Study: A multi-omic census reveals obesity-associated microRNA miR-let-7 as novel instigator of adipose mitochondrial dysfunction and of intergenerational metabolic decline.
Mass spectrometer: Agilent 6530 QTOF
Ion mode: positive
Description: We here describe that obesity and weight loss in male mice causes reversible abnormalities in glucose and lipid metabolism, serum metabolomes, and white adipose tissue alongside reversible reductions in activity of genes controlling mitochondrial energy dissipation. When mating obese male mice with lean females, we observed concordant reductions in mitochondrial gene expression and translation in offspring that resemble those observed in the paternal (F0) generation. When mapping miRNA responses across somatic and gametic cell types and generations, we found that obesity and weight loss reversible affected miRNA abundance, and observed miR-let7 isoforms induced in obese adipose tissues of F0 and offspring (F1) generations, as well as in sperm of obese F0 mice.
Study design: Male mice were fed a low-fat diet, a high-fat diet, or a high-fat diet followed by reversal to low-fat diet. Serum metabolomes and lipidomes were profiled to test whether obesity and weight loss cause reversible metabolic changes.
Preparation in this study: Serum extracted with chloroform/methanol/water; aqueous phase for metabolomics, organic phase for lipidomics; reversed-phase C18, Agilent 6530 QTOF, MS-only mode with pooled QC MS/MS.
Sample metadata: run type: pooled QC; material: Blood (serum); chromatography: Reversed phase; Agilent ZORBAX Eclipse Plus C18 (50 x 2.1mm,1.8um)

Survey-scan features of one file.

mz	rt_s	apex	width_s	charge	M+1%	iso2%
355.276	477	9.4e2	3	-	-	-
556.439	478	3.6e3	3	1	39	-
293.173	478	4.4e3	21	-	-	-
561.388	478	1.0e3	2	-	-	-
790.430	478	7.0e2	8	-	-	-
427.249	478	2.0e3	3	-	-	-
405.281	478	1.1e3	5	-	-	-
127.111	478	1.0e3	3	-	-	-
327.382	479	3.6e3	7	1	12	-
100.185	479	9.4e2	6	-	-	-
124.086	479	8.1e2	11	-	-	-
459.286	479	7.7e2	3	-	-	-
517.368	479	8.0e2	2	-	-	-
455.312	479	7.3e2	2	-	-	-
473.344	479	1.9e3	3	-	-	-
678.474	479	1.1e3	7	-	-	-
429.319	480	3.1e3	3	-	-	-
663.455	480	1.8e3	9	-	-	-
445.297	480	1.2e3	2	-	-	-
297.241	480	8.9e2	2	-	-	-
357.242	480	3.8e3	2	1	23	-
121.140	480	1.4e3	19	-	-	-
401.265	480	1.9e3	3	-	-	-
342.268	480	1.7e3	3	-	-	-
894.486	480	7.5e2	17	-	-	-
485.193	481	1.4e3	15	-	-	-
722.504	481	1.2e3	13	-	-	-
239.151	481	8.9e2	4	-	-	-
659.480	481	8.4e2	14	-	-	-
85.101	481	3.9e3	12	-	-	-
130.159	481	2.0e3	2	-	-	-
350.326	481	2.0e3	5	1	24	-
417.298	481	1.7e3	5	1	41	-
480.236	481	1.7e3	8	1	29	-
184.984	481	1.7e3	8	-	-	-
114.067	481	1.7e3	10	-	-	-
57.071	481	1.6e3	9	-	-	-
195.121	481	1.1e3	4	-	-	-
438.376	481	8.4e2	6	-	-	-
447.344	481	2.7e3	14	1	39	-
158.154	481	2.7e3	2	-	-	-
394.352	481	1.2e3	7	-	-	-
167.034	481	1.1e3	8	-	-	-
664.456	481	1.0e3	17	-	-	-
746.403	481	7.6e2	5	-	-	-
122.053	482	2.4e3	24	-	-	-
391.283	482	1.5e3	8	-	-	-
195.125	482	1.3e3	6	-	-	-
766.533	482	1.1e3	6	1	60	-
810.556	482	9.1e2	7	1	56	-
121.170	482	8.0e2	5	-	-	-
352.336	482	8.7e2	12	-	-	-
637.467	482	7.8e2	7	2	80	-
383.200	484	9.1e2	5	-	-	-
766.524	484	9.2e2	6	-	-	-
861.608	484	1.2e3	6	-	-	-
128.150	484	9.3e2	5	-	-	-
664.444	484	7.8e2	4	-	-	-
615.453	485	7.3e2	4	1	63	-
150.024	485	7.6e2	4	-	-	-
271.153	486	8.4e2	7	-	-	-
331.210	486	7.5e2	4	-	-	-
457.278	486	1.5e3	2	-	-	-
261.132	486	9.8e2	6	-	-	-
394.346	486	7.7e2	5	-	-	-
485.192	487	1.4e3	2	-	-	-
685.433	487	7.7e2	8	-	-	-
457.287	487	1.1e3	7	-	-	-
906.815	488	1.1e3	4	-	-	-
420.878	488	7.9e2	6	-	-	-
294.172	488	7.8e2	4	-	-	-
448.344	488	7.0e2	6	-	-	-
104.107	489	2.1e3	9	-	-	-
509.279	489	1.3e3	8	1	37	-
430.911	489	3.3e3	6	1	12	-
487.169	489	8.9e2	5	-	-	-
352.334	489	7.3e2	2	-	-	-
362.923	490	3.1e3	6	-	-	-
899.431	490	2.5e3	7	1	54	41
634.870	490	1.9e3	4	-	-	-
770.843	490	1.7e3	5	-	-	-
498.896	490	2.8e3	5	-	-	-
355.278	490	2.3e3	11	-	-	-
974.801	490	1.0e3	5	-	-	-
941.690	490	8.9e2	4	-	-	-
983.705	490	8.1e2	9	1	60	-
566.883	490	2.3e3	5	1	16	-
294.937	490	2.0e3	6	-	-	-
702.857	490	1.8e3	5	-	-	-
838.828	490	1.4e3	4	-	-	-
216.923	490	1.1e3	3	-	-	-
383.202	490	8.0e2	3	-	-	-
997.687	491	1.3e3	5	1	61	-
121.139	491	7.2e2	4	-	-	-
379.915	491	1.1e3	3	-	-	-
135.001	491	9.9e2	6	-	-	-
352.338	491	9.2e2	3	-	-	-
583.875	491	7.8e2	4	-	-	-
487.350	492	7.8e2	7	-	-	-
311.926	492	1.4e3	4	-	-	-
396.901	492	1.3e3	2	-	-	-
464.886	492	1.1e3	2	-	-	-
305.155	492	1.0e3	4	-	-	-
429.306	492	8.2e2	2	-	-	-
685.434	492	7.4e2	3	1	67	-
413.894	492	1.7e3	2	-	-	-
331.093	492	1.2e3	3	-	-	-
481.880	492	9.8e2	2	-	-	-
175.953	493	3.1e3	3	-	-	-
260.931	493	3.0e3	2	-	-	-
362.900	493	2.5e3	2	-	-	-
277.920	493	2.4e3	1	-	-	-
181.947	493	2.2e3	3	-	-	-
345.907	493	2.0e3	1	-	-	-
498.872	493	1.1e3	2	-	-	-
444.321	493	7.2e2	10	-	-	-
227.123	493	2.9e3	10	-	-	-
328.917	493	1.1e3	2	-	-	-
619.429	493	1.0e3	3	-	-	-
575.404	493	1.2e3	3	-	-	-
250.903	493	9.9e2	2	-	-	-
685.424	493	9.5e2	6	1	52	-
269.864	493	9.0e2	2	-	-	-
105.041	493	8.7e2	8	-	-	-
576.396	493	8.3e2	3	-	-	-
162.905	494	3.1e3	2	1	11	-
261.128	494	3.0e3	2	1	14	-
455.305	494	1.8e3	12	-	-	-
233.911	494	1.6e3	2	-	-	-
485.184	494	1.2e3	2	-	-	-
443.306	494	3.5e3	11	-	-	-
82.944	494	3.1e3	2	-	-	-
165.924	494	1.9e3	2	-	-	-
399.305	494	1.4e3	11	-	-	-
173.077	494	1.3e3	3	-	-	-
531.380	494	1.2e3	4	-	-	-
900.436	494	1.0e3	8	-	-	-
284.910	494	9.8e2	2	-	-	-
218.918	495	2.5e3	1	-	-	-
901.417	495	1.7e3	2	1	51	-
135.002	495	1.4e3	2	-	-	-
487.355	495	1.1e3	4	1	38	-
379.110	495	3.2e3	1	-	-	-
420.882	495	2.1e3	2	-	-	-
447.097	495	2.0e3	2	-	-	-
352.896	495	1.9e3	1	-	-	-
556.854	495	1.8e3	1	-	-	-
194.116	495	1.7e3	3	-	-	-
692.831	495	1.3e3	2	-	-	-
760.820	495	1.3e3	1	-	-	-
515.081	495	1.2e3	1	-	-	-
104.107	495	2.3e3	4	-	-	-
411.117	495	1.7e3	2	-	-	-
896.790	495	1.2e3	2	-	-	-
479.104	495	1.2e3	2	-	-	-
447.101	495	1.2e3	3	-	-	-
964.774	495	1.1e3	1	-	-	-
547.088	495	8.8e2	2	-	-	-
118.121	495	8.1e2	2	-	-	-
1042.795	496	4.2e3	3	1	24	-
635.873	496	1.0e3	3	-	-	-
907.819	496	9.1e2	3	-	-	-
1008.803	496	8.6e2	2	-	-	-
443.327	496	1.9e3	2	-	-	-
771.849	496	1.0e3	2	1	35	-
567.892	497	1.1e3	3	1	57	-
872.829	497	7.5e2	2	-	-	-
446.889	497	1.5e3	8	-	-	-
355.153	497	1.4e3	2	-	-	-
650.854	497	1.1e3	6	-	-	-
854.812	497	8.8e2	6	-	-	-
990.779	497	8.3e2	2	-	-	-
635.887	497	7.3e2	3	-	-	-
215.126	497	3.0e3	3	-	-	-
786.827	497	9.7e2	6	-	-	-
363.929	497	8.9e2	4	-	-	-
629.097	498	2.4e3	3	1	32	-
378.899	498	1.7e3	2	-	-	-
901.047	498	1.2e3	4	-	-	-
833.063	498	1.2e3	3	-	-	-
969.032	498	1.0e3	3	1	32	-
561.109	498	3.3e3	4	1	22	-
697.082	498	2.0e3	3	-	-	-
765.070	498	1.4e3	3	-	-	-
378.903	498	1.3e3	5	-	-	-
582.862	498	1.2e3	4	-	-	-
833.054	498	1.1e3	4	-	-	-
310.914	498	9.8e2	2	-	-	-
1037.019	498	9.4e2	3	-	-	-
786.821	498	8.4e2	5	-	-	-
922.797	498	1.0e3	6	-	-	-
718.837	498	9.5e2	8	-	-	-
242.926	499	3.5e3	7	-	-	-
514.877	499	1.2e3	6	-	-	-
443.317	499	1.2e3	3	-	-	-
426.138	499	1.2e3	5	-	-	-
459.273	499	7.8e2	3	-	-	-
399.182	499	2.1e3	2	-	-	-
535.151	499	7.5e2	2	-	-	-
171.067	499	7.1e2	3	-	-	-
